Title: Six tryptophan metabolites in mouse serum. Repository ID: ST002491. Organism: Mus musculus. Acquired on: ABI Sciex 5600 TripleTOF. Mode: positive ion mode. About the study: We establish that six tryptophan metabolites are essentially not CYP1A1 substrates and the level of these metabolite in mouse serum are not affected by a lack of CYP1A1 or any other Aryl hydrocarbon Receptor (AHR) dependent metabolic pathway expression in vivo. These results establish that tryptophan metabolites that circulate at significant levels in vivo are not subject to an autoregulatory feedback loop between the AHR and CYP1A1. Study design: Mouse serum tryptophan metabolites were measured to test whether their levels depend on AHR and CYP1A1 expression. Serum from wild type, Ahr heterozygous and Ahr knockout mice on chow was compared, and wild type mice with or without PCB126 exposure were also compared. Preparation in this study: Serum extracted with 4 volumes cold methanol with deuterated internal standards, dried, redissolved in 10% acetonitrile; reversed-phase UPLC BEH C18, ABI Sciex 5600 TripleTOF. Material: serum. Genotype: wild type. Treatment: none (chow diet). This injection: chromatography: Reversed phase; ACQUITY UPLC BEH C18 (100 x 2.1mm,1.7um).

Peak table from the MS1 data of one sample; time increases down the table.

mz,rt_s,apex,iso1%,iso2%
476.2793,800,3.5e3,-,-
380.2543,803,2.0e5,-,-
357.2768,806,4.0e4,31,-
613.3328,806,3.3e3,-,-
457.3298,806,2.5e3,-,-
542.3201,808,8.0e5,38,-
468.3059,808,1.5e5,-,-
564.3027,808,6.1e4,28,-
490.2861,808,1.2e4,-,-
566.3165,811,1.9e4,-,-
645.4188,811,4.1e3,-,-
709.4649,811,4.0e3,-,-
549.0744,811,3.3e3,-,-
753.4925,811,3.0e3,-,-
480.3063,811,2.8e3,-,-
590.8893,811,2.2e3,-,-
518.3206,813,2.9e5,28,-
540.3028,813,3.2e4,23,-
496.3349,813,7.4e3,-,-
530.3196,813,7.0e3,-,-
538.4207,813,6.1e3,28,-
804.5474,813,4.7e3,56,-
571.3513,813,4.2e3,-,-
729.5835,813,3.8e3,-,-
615.3760,813,3.6e3,-,-
524.8490,813,3.0e3,-,-
496.3722,813,2.4e3,-,-
512.3308,816,3.9e4,-,-
756.5488,816,1.9e4,60,-
778.5301,816,5.0e3,60,-
445.3643,816,4.0e3,-,-
516.3024,819,6.2e4,24,-
987.6336,819,2.2e4,-,-
455.2966,819,4.5e3,-,-
476.3084,819,2.2e3,-,-
494.3202,821,4.8e5,35,-
497.3321,821,5.2e3,-,-
644.3981,821,3.1e3,52,-
400.7620,821,3.0e3,-,-
598.3932,821,2.3e3,-,-
